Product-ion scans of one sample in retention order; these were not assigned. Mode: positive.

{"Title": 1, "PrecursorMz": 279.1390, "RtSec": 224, "data": [[120.0811, 31], [173.0517, 4], [179.0494, 6], [201.0469, 100], [202.0504, 6], [279.1384, 4]]}

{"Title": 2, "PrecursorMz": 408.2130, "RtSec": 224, "data": [[98.0661, 41], [110.0226, 32], [194.0863, 40], [208.1206, 48], [245.1689, 59], [298.1065, 40], [304.2169, 46], [311.1196, 37], [390.2282, 37], [408.2085, 100]]}

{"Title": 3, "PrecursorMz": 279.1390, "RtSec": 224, "data": [[120.0815, 14], [173.0533, 4], [179.0554, 3], [179.0642, 2], [197.0584, 3], [201.0468, 100], [202.0537, 4]]}

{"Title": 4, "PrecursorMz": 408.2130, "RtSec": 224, "data": [[139.0642, 100], [149.0338, 37], [196.1353, 37], [215.0818, 45], [266.0727, 58], [272.1546, 43], [289.0774, 54], [295.1564, 34], [326.1746, 68], [391.1474, 91]]}

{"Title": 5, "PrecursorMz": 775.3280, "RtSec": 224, "data": [[326.1041, 3], [330.8693, 2], [439.4337, 2], [610.2756, 3], [612.2776, 3], [613.2842, 3], [617.2251, 4], [651.6633, 3], [689.9949, 2], [775.3367, 100]]}

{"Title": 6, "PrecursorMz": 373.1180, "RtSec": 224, "data": [[86.1021, 45], [197.1324, 59], [199.0641, 75], [215.0509, 92], [309.1356, 36], [310.1349, 37], [311.1430, 76], [337.1244, 56], [355.1367, 100], [355.1645, 39]]}

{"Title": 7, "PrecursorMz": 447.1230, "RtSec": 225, "data": [[157.0442, 11], [157.0527, 18], [179.0327, 100], [215.0527, 79], [215.0643, 21], [255.0729, 10], [255.0857, 14], [273.0881, 27], [273.0981, 53], [343.1010, 73]]}

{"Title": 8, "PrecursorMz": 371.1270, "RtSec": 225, "data": [[114.0917, 12], [134.0901, 6], [179.0547, 35], [180.0587, 12], [197.0661, 100], [198.0696, 25], [215.0891, 9], [353.1429, 23], [353.1591, 7], [354.1519, 11]]}

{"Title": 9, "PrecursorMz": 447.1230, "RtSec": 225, "data": [[157.0542, 17], [179.0303, 49], [179.0400, 49], [215.0538, 100], [255.0777, 9], [255.0867, 26], [273.0883, 10], [273.1016, 32], [274.0991, 15], [343.1038, 50]]}

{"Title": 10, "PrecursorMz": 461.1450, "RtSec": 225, "data": [[86.1057, 6], [112.1134, 10], [213.0457, 13], [213.0553, 6], [269.0727, 6], [287.0849, 100], [288.0632, 8], [288.0868, 13], [379.0693, 6], [416.1502, 7]]}

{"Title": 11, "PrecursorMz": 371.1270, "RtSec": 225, "data": [[114.0917, 24], [173.1337, 14], [179.0587, 27], [197.0529, 16], [197.0674, 100], [237.0774, 15], [291.1470, 14], [335.1449, 18], [336.2661, 14], [354.1422, 14]]}

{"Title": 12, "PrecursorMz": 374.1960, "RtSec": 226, "data": [[132.1025, 68], [141.0325, 35], [149.0226, 49], [155.0838, 38], [197.1252, 38], [215.1382, 100], [259.1120, 44], [261.1146, 45], [317.1252, 70], [374.2014, 46]]}

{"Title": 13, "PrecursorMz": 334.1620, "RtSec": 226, "data": [[143.0855, 7], [170.1072, 9], [188.0337, 8], [232.0141, 9], [232.0292, 15], [236.1428, 7], [252.1239, 100], [252.1345, 23], [253.1296, 13], [288.0833, 12]]}

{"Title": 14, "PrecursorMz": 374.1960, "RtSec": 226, "data": [[86.0949, 75], [86.1024, 74], [132.1004, 35], [132.1077, 59], [168.1442, 36], [185.1405, 91], [197.1298, 100], [215.1373, 45], [215.1490, 40], [317.1210, 46]]}

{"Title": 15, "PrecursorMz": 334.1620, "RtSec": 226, "data": [[123.0278, 9], [132.0967, 12], [225.0701, 7], [232.0161, 21], [234.1112, 13], [234.1244, 8], [252.1237, 100], [253.1217, 17], [275.0042, 9], [316.1887, 9]]}

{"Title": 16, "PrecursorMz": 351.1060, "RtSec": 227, "data": [[151.1244, 100], [173.1075, 16], [223.1559, 15], [225.0612, 15], [231.1830, 22], [231.1904, 25], [235.1498, 16], [311.1346, 20], [334.2208, 15], [351.1104, 22]]}

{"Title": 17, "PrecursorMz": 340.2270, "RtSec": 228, "data": [[100.1143, 65], [114.0901, 34], [117.1440, 21], [196.1719, 69], [209.1648, 46], [213.1914, 51], [213.2016, 68], [223.1539, 31], [226.1945, 26], [322.2504, 100]]}

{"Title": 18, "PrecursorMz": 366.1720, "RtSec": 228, "data": [[157.0533, 32], [179.0775, 21], [199.9986, 31], [200.0076, 21], [223.1438, 99], [235.1427, 36], [243.9974, 73], [284.0659, 18], [331.1331, 24], [348.1825, 100]]}

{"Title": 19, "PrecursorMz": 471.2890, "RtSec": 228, "data": [[133.0860, 26], [182.1606, 25], [210.1471, 100], [210.1600, 27], [227.1886, 34], [228.1603, 56], [243.1333, 56], [243.1425, 27], [244.2093, 32], [436.2946, 27]]}

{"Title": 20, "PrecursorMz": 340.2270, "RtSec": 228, "data": [[100.1107, 25], [100.1154, 49], [114.0928, 26], [196.1696, 46], [209.1658, 28], [213.1989, 100], [226.1895, 26], [227.1879, 16], [322.2447, 40], [323.2464, 30]]}

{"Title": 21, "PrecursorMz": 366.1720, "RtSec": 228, "data": [[99.0077, 24], [179.0778, 34], [179.0933, 27], [200.0032, 66], [223.1387, 46], [223.1491, 37], [243.9928, 100], [322.1713, 34], [348.1708, 28], [348.1856, 31]]}

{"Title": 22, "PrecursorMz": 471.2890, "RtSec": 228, "data": [[210.1455, 100], [210.1603, 25], [228.1605, 20], [229.1805, 31], [243.1362, 77], [244.0057, 23], [323.1948, 28], [337.2174, 43], [436.2523, 23], [454.3006, 20]]}

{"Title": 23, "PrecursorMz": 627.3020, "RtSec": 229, "data": [[241.0496, 67], [266.0742, 47], [282.1058, 61], [321.1325, 77], [344.2933, 76], [375.6889, 94], [408.1411, 100], [520.6729, 91], [562.2788, 54], [584.2471, 69]]}

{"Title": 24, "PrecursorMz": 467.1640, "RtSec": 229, "data": [[107.0620, 57], [112.0800, 57], [288.2201, 61], [306.2010, 56], [311.0950, 81], [339.1990, 66], [411.0708, 71], [421.1663, 60], [449.2394, 66], [450.2895, 100]]}

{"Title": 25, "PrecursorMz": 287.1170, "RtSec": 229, "data": [[149.0972, 11], [152.1102, 12], [153.0762, 13], [159.0115, 12], [161.0617, 12], [173.0801, 100], [174.0880, 11], [223.0378, 13], [253.1387, 18], [271.2253, 11]]}

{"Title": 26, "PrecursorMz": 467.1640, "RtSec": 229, "data": [[114.0976, 75], [159.0365, 57], [196.0874, 60], [207.0637, 83], [207.1489, 58], [264.1741, 60], [364.1609, 80], [387.1554, 68], [409.0134, 65], [458.1964, 100]]}

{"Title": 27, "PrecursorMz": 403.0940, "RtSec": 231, "data": [[171.0622, 8], [229.0708, 100], [230.0768, 5], [244.1534, 5], [269.1005, 12], [287.1159, 8], [329.1266, 5], [368.2083, 12], [386.2194, 22], [386.2455, 6]]}

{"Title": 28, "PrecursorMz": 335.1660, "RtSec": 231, "data": [[62.9885, 27], [105.0408, 76], [147.1006, 22], [204.0322, 21], [232.0142, 56], [232.0254, 100], [238.1583, 24], [252.1276, 35], [253.1235, 35], [318.1604, 28]]}

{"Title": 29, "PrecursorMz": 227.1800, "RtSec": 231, "data": [[83.0881, 22], [95.0278, 14], [100.1116, 20], [117.0364, 27], [128.1066, 23], [139.0485, 15], [145.0189, 100], [161.0652, 18], [167.0621, 16], [189.0451, 38]]}

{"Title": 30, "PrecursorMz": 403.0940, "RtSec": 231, "data": [[157.0498, 7], [208.1323, 11], [229.0679, 100], [229.0891, 6], [230.0706, 9], [269.0950, 12], [287.1163, 11], [357.1181, 11], [368.2028, 9], [386.2181, 18]]}

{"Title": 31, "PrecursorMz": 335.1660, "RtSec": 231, "data": [[69.0508, 36], [112.1172, 19], [188.0258, 50], [226.8220, 32], [228.1515, 20], [232.0208, 100], [232.0317, 32], [235.1172, 18], [253.1220, 41], [254.1297, 43]]}

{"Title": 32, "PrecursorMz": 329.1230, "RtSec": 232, "data": [[69.0465, 5], [114.0998, 7], [149.1074, 6], [151.1249, 65], [167.1164, 9], [225.1735, 5], [231.1842, 100], [231.1981, 20], [232.1920, 8], [249.1982, 49]]}

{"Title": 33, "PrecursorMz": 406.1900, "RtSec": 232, "data": [[108.0550, 46], [142.0559, 69], [215.0895, 71], [262.1212, 72], [278.1859, 54], [286.0867, 52], [322.0861, 47], [388.2522, 55], [389.1727, 65], [406.1946, 100]]}

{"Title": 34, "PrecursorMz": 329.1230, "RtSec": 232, "data": [[69.0463, 12], [149.1083, 10], [151.1246, 63], [158.1241, 4], [161.1046, 5], [214.0517, 4], [231.1862, 100], [231.1983, 42], [232.1899, 10], [249.2000, 46]]}

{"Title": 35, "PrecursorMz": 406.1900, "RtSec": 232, "data": [[96.0515, 56], [157.0480, 81], [179.1132, 55], [213.0819, 59], [215.0894, 100], [215.0972, 56], [249.1239, 52], [270.1516, 51], [324.1173, 61], [325.1506, 87]]}

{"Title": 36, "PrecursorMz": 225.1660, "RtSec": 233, "data": [[81.0464, 24], [81.0737, 31], [83.0877, 19], [98.0966, 100], [116.1083, 24], [125.1041, 63], [125.1112, 66], [127.1286, 29], [143.1169, 34], [143.1225, 60]]}

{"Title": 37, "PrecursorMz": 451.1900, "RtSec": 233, "data": [[84.0510, 28], [161.1402, 25], [295.1617, 19], [305.1726, 19], [337.2066, 19], [347.1687, 20], [393.2112, 46], [434.1578, 19], [434.2788, 19], [451.1911, 100]]}

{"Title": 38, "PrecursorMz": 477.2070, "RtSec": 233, "data": [[159.0695, 53], [232.2357, 51], [242.0824, 100], [249.0967, 50], [321.1397, 89], [321.2391, 49], [377.1646, 43], [393.1229, 42], [440.2151, 54], [470.7056, 49]]}

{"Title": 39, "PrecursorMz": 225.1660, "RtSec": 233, "data": [[96.0817, 29], [98.0964, 100], [98.1054, 27], [116.1065, 37], [124.9002, 20], [125.1079, 37], [127.1302, 23], [142.9085, 16], [143.1151, 26], [143.1237, 43]]}

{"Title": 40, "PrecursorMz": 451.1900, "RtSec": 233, "data": [[207.0706, 32], [217.1140, 32], [247.0836, 30], [247.1913, 32], [264.1831, 40], [269.0740, 50], [275.1152, 31], [340.2201, 32], [433.1520, 39], [451.1856, 100]]}

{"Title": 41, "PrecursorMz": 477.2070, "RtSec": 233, "data": [[111.0285, 63], [134.0495, 78], [136.0701, 96], [357.7991, 100], [414.1431, 69], [419.1434, 78], [433.2658, 78], [460.2506, 90], [460.2951, 66], [470.1005, 76]]}

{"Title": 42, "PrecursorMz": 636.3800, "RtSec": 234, "data": [[234.7682, 57], [269.1801, 100], [376.1715, 57], [458.1690, 75], [466.3288, 94], [476.0036, 70], [528.1702, 70], [553.2189, 57], [571.2200, 58], [592.3779, 81]]}

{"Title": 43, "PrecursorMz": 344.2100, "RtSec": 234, "data": [[86.0998, 16], [107.0829, 12], [107.0884, 15], [109.1032, 95], [152.1104, 45], [153.0935, 19], [170.1187, 100], [244.1627, 15], [262.1246, 14], [299.1595, 12]]}

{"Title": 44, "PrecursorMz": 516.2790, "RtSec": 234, "data": [[89.0619, 43], [99.0447, 26], [133.0874, 100], [155.0690, 25], [155.0765, 33], [173.0842, 52], [175.0980, 15], [177.1162, 52], [185.1739, 14], [261.1306, 18]]}

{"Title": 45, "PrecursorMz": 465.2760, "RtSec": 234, "data": [[143.1212, 58], [148.0697, 82], [158.0648, 62], [248.0950, 58], [255.0984, 72], [285.2595, 81], [308.1978, 58], [311.0635, 70], [366.1664, 62], [406.2672, 100]]}

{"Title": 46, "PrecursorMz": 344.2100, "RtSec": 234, "data": [[109.1059, 28], [143.0838, 14], [152.1056, 15], [153.0927, 15], [153.1057, 11], [170.1187, 100], [185.1629, 15], [229.0760, 12], [244.1610, 13], [262.1661, 11]]}

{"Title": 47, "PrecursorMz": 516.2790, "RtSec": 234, "data": [[87.0458, 43], [89.0573, 34], [89.0639, 40], [99.0462, 83], [133.0869, 100], [133.0966, 36], [155.0690, 57], [173.0829, 44], [405.1549, 47], [499.2835, 51]]}

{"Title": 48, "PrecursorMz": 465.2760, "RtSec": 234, "data": [[125.0646, 54], [140.1483, 60], [163.0772, 60], [187.0678, 62], [348.1155, 54], [352.0821, 65], [366.0103, 55], [390.1119, 100], [395.9111, 62], [447.1964, 55]]}

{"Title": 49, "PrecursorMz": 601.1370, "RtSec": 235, "data": [[162.0821, 88], [178.1282, 42], [223.0803, 51], [253.1491, 57], [404.4614, 63], [421.0764, 52], [427.2787, 42], [521.2405, 79], [535.2790, 52], [566.2513, 100]]}

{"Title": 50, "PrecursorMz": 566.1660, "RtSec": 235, "data": [[121.0328, 35], [335.2585, 23], [385.1365, 24], [400.1327, 26], [417.1289, 31], [417.1414, 100], [435.2333, 20], [444.1439, 54], [445.1511, 32], [524.2386, 23]]}

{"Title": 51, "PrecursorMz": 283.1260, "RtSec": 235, "data": [[69.0480, 34], [98.0958, 16], [110.0643, 21], [112.1131, 19], [121.0295, 100], [129.0739, 17], [148.0784, 16], [167.1205, 17], [184.0738, 34], [185.0910, 33]]}

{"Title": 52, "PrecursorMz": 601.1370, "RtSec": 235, "data": [[217.0788, 61], [268.1694, 87], [309.2139, 100], [329.1072, 91], [373.1307, 61], [411.1857, 58], [474.6615, 66], [486.2029, 63], [566.3420, 64], [583.2118, 67]]}

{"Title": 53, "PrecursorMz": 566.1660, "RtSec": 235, "data": [[121.0222, 35], [265.0698, 32], [266.0936, 38], [359.2683, 30], [417.1305, 100], [417.1511, 41], [444.1421, 58], [445.1379, 37], [475.2950, 30], [530.2734, 30]]}

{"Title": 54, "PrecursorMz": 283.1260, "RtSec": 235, "data": [[69.0443, 18], [79.0610, 15], [82.0721, 16], [98.0965, 18], [121.0320, 100], [126.0642, 16], [127.1166, 16], [138.0276, 20], [185.0817, 49], [247.1870, 17]]}

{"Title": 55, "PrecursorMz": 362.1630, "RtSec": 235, "data": [[121.0291, 59], [171.0281, 58], [185.0879, 57], [205.0446, 67], [212.1443, 65], [215.0580, 100], [242.1180, 57], [248.1793, 83], [285.1861, 71], [286.1222, 65]]}

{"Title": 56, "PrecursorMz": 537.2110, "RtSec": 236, "data": [[219.0471, 69], [226.1537, 77], [254.0901, 64], [282.1420, 63], [290.0580, 66], [338.1219, 63], [340.2316, 58], [449.2070, 66], [472.6870, 100], [475.2935, 73]]}

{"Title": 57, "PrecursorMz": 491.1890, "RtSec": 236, "data": [[225.0624, 60], [229.1208, 84], [257.1205, 60], [262.0695, 60], [280.1657, 59], [299.1803, 100], [349.1871, 71], [378.2403, 59], [378.2547, 62], [473.2444, 69]]}

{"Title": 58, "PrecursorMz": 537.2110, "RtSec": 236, "data": [[171.0857, 100], [183.0849, 42], [190.1029, 41], [286.0746, 65], [314.1699, 41], [347.2151, 43], [350.0956, 53], [375.1442, 75], [453.1199, 45], [520.2200, 69]]}

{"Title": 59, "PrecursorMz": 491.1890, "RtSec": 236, "data": [[103.0395, 40], [133.0909, 41], [242.1144, 28], [250.1490, 27], [304.2348, 42], [378.2310, 33], [378.2455, 100], [394.2453, 29], [421.2054, 27], [474.2960, 28]]}

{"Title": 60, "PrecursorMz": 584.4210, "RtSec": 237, "data": [[114.0877, 48], [193.1022, 44], [242.1428, 60], [287.1167, 56], [313.2048, 46], [337.1524, 100], [440.3233, 63], [488.6674, 73], [541.2217, 44], [562.7388, 62]]}

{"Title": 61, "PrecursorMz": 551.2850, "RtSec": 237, "data": [[369.2330, 68], [379.2923, 75], [393.2185, 69], [395.1082, 73], [395.2127, 60], [406.2311, 96], [425.1518, 60], [442.1708, 60], [502.1981, 100], [533.7562, 86]]}

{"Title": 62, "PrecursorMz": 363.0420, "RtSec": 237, "data": [[77.0417, 57], [135.0911, 42], [157.0710, 59], [203.0681, 36], [215.0551, 100], [264.1572, 40], [265.1647, 51], [311.0996, 47], [321.0371, 40], [346.2122, 41]]}

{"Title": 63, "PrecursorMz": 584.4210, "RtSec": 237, "data": [[184.0761, 87], [274.8596, 68], [279.1689, 55], [327.2419, 80], [341.2452, 71], [435.2217, 65], [472.2840, 58], [540.2586, 62], [541.2368, 100], [567.1319, 97]]}

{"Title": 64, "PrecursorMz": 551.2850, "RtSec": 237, "data": [[254.1010, 39], [281.1494, 42], [281.1594, 64], [293.9971, 47], [303.0682, 56], [337.1005, 38], [372.1394, 62], [394.2387, 100], [406.2380, 54], [507.3327, 38]]}

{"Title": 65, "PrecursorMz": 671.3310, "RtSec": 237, "data": [[126.0074, 76], [143.1255, 100], [213.1701, 69], [286.1135, 88], [385.0761, 95], [458.2201, 81], [603.1539, 73], [635.2669, 76], [636.2722, 58], [648.9954, 64]]}

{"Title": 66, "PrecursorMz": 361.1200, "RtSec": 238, "data": [[147.0519, 13], [148.0739, 12], [159.0867, 13], [233.0605, 13], [235.1131, 23], [254.2119, 12], [280.1378, 12], [285.1345, 29], [302.1848, 14], [303.1426, 100]]}

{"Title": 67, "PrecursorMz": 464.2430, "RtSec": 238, "data": [[119.0949, 15], [126.0614, 18], [153.0672, 16], [265.1211, 18], [293.1961, 17], [309.1336, 17], [337.7184, 19], [364.2001, 16], [409.1826, 18], [464.2386, 100]]}

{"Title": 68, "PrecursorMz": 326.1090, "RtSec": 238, "data": [[112.1187, 13], [114.0940, 45], [122.1061, 14], [125.0251, 18], [132.1031, 14], [200.0644, 29], [200.0766, 27], [226.0504, 29], [244.0612, 100], [245.0704, 15]]}

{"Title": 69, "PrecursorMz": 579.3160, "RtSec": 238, "data": [[216.1393, 18], [242.1880, 21], [288.1469, 24], [421.0929, 15], [430.1983, 17], [491.2058, 20], [535.3917, 24], [543.3270, 40], [562.2880, 97], [579.3237, 100]]}

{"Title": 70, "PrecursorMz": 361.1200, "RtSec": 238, "data": [[129.0298, 19], [155.0906, 28], [235.1549, 22], [259.1682, 20], [262.1127, 33], [288.1199, 23], [303.1468, 100], [344.1473, 27], [344.2801, 20], [361.1146, 24]]}

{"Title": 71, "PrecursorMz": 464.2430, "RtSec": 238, "data": [[112.1160, 60], [154.0923, 55], [279.9896, 46], [295.0091, 69], [366.2514, 100], [375.1992, 50], [381.3459, 66], [394.2287, 66], [402.2864, 98], [417.9872, 54]]}

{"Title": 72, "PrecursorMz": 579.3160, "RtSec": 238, "data": [[85.0304, 25], [210.0593, 16], [353.2109, 26], [386.1379, 23], [415.0786, 22], [507.3065, 18], [508.3059, 17], [519.3084, 34], [544.7712, 21], [562.2906, 100]]}

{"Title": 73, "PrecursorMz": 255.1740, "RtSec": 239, "data": [[81.0685, 17], [81.0732, 21], [110.0227, 17], [110.0952, 100], [110.1034, 24], [119.0667, 14], [128.1064, 21], [128.1141, 23], [129.0709, 15], [237.1945, 15]]}

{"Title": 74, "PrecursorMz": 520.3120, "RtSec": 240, "data": [[211.1568, 47], [305.0423, 63], [358.2519, 84], [358.2698, 95], [364.2258, 41], [375.2354, 67], [376.2220, 100], [395.2195, 74], [420.2668, 77], [503.1978, 52]]}

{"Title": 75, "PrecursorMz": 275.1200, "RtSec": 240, "data": [[67.0521, 20], [91.0529, 21], [109.1022, 100], [111.0843, 22], [131.0504, 17], [148.1166, 34], [176.0470, 19], [193.0959, 42], [194.1211, 50], [240.0265, 22]]}

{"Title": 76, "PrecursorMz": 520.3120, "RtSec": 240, "data": [[139.0561, 33], [184.1409, 26], [250.1143, 29], [281.1459, 40], [357.1429, 19], [358.2614, 96], [375.2451, 30], [428.2746, 32], [491.3030, 19], [520.3118, 100]]}

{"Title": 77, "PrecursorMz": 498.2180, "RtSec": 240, "data": [[114.0962, 86], [129.0610, 60], [178.0490, 61], [219.1653, 61], [227.1491, 79], [227.1840, 61], [241.1898, 83], [255.1662, 96], [309.0466, 61], [339.2864, 100]]}

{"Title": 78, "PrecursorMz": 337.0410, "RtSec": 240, "data": [[100.1141, 72], [111.0411, 82], [120.0816, 80], [137.0613, 64], [149.0282, 74], [207.0997, 94], [213.0337, 72], [224.0226, 100], [247.1066, 91], [276.1642, 61]]}

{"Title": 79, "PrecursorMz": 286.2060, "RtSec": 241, "data": [[93.0713, 13], [112.1129, 100], [121.0453, 10], [133.0942, 17], [139.1095, 19], [139.1161, 16], [140.0719, 10], [152.0020, 9], [185.0919, 9], [190.1042, 9]]}

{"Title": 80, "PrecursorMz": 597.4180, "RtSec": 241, "data": [[209.1720, 51], [340.2480, 38], [357.2917, 51], [417.0748, 42], [453.3485, 83], [467.3148, 37], [467.3443, 35], [579.4150, 42], [580.4033, 100], [580.4235, 56]]}

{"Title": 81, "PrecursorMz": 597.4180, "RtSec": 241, "data": [[227.1766, 55], [340.2622, 100], [403.1705, 56], [429.2984, 37], [466.3459, 39], [467.3220, 60], [467.3402, 64], [470.3661, 40], [580.3964, 51], [580.4182, 88]]}

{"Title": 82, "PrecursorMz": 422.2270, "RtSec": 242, "data": [[149.0244, 56], [167.0327, 24], [241.0950, 37], [251.0553, 31], [264.1486, 39], [267.1553, 29], [306.1891, 34], [332.1624, 31], [376.2284, 100], [377.2334, 23]]}

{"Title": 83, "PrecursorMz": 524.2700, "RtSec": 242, "data": [[165.0984, 62], [273.0972, 62], [295.1717, 64], [296.7211, 78], [349.1850, 100], [391.1384, 81], [414.1840, 81], [463.2046, 62], [492.3094, 65], [516.1901, 68]]}

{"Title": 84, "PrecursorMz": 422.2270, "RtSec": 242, "data": [[112.1195, 25], [149.0258, 23], [173.0962, 28], [223.1362, 34], [228.1643, 27], [255.1363, 26], [282.1388, 26], [340.1800, 65], [376.2338, 33], [422.2288, 100]]}

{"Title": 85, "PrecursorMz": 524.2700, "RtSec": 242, "data": [[163.1112, 49], [235.1218, 42], [306.1877, 45], [309.1263, 51], [324.1757, 51], [395.2154, 100], [396.1287, 64], [451.9854, 62], [463.2708, 67], [480.1021, 53]]}

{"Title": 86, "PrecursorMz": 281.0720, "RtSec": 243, "data": [[117.0648, 7], [149.0237, 79], [150.0243, 5], [150.0340, 4], [165.0197, 11], [181.1438, 6], [182.0654, 3], [193.0520, 9], [195.0853, 8], [200.0706, 100]]}

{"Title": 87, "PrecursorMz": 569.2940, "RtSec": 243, "data": [[213.1305, 41], [243.1371, 43], [324.1406, 100], [326.1387, 50], [341.2462, 42], [351.1461, 80], [368.1962, 54], [472.1975, 38], [539.1900, 38], [551.2253, 55]]}

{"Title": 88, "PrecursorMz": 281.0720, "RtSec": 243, "data": [[55.0547, 5], [121.0350, 5], [149.0231, 57], [150.0319, 5], [153.1443, 4], [172.0823, 5], [182.0668, 5], [193.0523, 29], [200.0715, 100], [200.0804, 42]]}

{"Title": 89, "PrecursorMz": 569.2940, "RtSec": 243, "data": [[184.1424, 56], [207.0727, 52], [223.1448, 53], [301.1565, 49], [322.1400, 64], [352.2097, 100], [432.1758, 52], [552.3134, 55], [553.2789, 78], [553.4185, 57]]}

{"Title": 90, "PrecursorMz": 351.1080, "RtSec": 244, "data": [[149.1062, 34], [151.1220, 29], [151.1304, 38], [163.0606, 21], [173.1056, 32], [173.1158, 30], [192.1160, 36], [233.0542, 20], [269.0612, 100], [280.1066, 27]]}

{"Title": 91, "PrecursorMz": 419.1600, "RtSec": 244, "data": [[119.0873, 20], [205.0497, 20], [209.1263, 18], [256.0990, 19], [258.0213, 21], [340.2096, 35], [363.0924, 21], [375.2184, 27], [401.1854, 21], [419.1554, 100]]}

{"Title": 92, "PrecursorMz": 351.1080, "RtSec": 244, "data": [[127.0712, 23], [149.1077, 40], [151.1227, 39], [212.0791, 24], [215.1243, 20], [231.1864, 22], [249.0895, 21], [269.0566, 100], [270.0711, 19], [271.1750, 18]]}

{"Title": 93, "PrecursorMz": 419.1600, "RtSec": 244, "data": [[156.0863, 25], [207.0646, 26], [275.1122, 26], [344.1446, 26], [349.0823, 24], [360.2133, 26], [361.1411, 26], [376.2344, 24], [397.7271, 21], [419.1624, 100]]}

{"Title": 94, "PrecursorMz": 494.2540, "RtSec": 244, "data": [[366.2383, 46], [377.2223, 43], [380.2542, 100], [437.2310, 88]]}

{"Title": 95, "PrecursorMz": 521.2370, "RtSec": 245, "data": [[70.0710, 63], [231.1005, 75], [289.1456, 88], [292.1084, 79], [303.7615, 67], [320.0484, 86], [387.1447, 100], [415.2044, 63], [461.2173, 72], [463.0228, 95]]}

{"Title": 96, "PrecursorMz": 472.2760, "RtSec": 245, "data": [[100.0744, 23], [100.0804, 18], [114.0932, 45], [210.1506, 23], [214.1434, 21], [228.1621, 100], [242.1384, 21], [311.1068, 25], [337.2095, 19], [355.2277, 18]]}

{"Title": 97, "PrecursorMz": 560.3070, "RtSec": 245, "data": [[87.0461, 17], [89.0626, 37], [133.0872, 100], [151.0981, 15], [155.0698, 29], [177.1077, 18], [177.1177, 42], [195.1292, 19], [543.2999, 43], [547.8100, 13]]}

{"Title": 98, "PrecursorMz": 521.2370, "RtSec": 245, "data": [[209.1263, 100], [309.3731, 83], [326.1165, 37], [356.1916, 47], [373.1146, 37], [376.1566, 38], [481.0842, 42], [481.1134, 29], [503.3061, 41], [504.1190, 32]]}

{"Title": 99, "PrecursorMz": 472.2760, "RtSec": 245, "data": [[100.0752, 32], [100.0848, 24], [114.0920, 100], [114.1009, 30], [210.1475, 38], [214.1458, 34], [228.1648, 90], [242.1411, 25], [341.2452, 25], [455.2465, 26]]}

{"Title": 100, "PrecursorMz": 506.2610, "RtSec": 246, "data": [[130.0936, 89], [157.0526, 94], [184.0790, 65], [232.1068, 65], [232.8369, 78], [233.1683, 85], [299.0831, 85], [299.1410, 100], [393.2860, 85], [413.3376, 71]]}

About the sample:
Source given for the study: cover crops
Preparation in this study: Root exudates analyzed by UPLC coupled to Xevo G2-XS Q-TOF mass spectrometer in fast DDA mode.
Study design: Root exudates of about 19 cover crop species were profiled by untapped LC-MS/MS in data-dependent acquisition mode. Each species has about three replicates, alongside pooled QC and blank samples. The design supports comparing exudate profiles between species.
Material: root exudate
Study: CoverCrop RootExudates LCMS/MS DDA
Keywords: cover crops
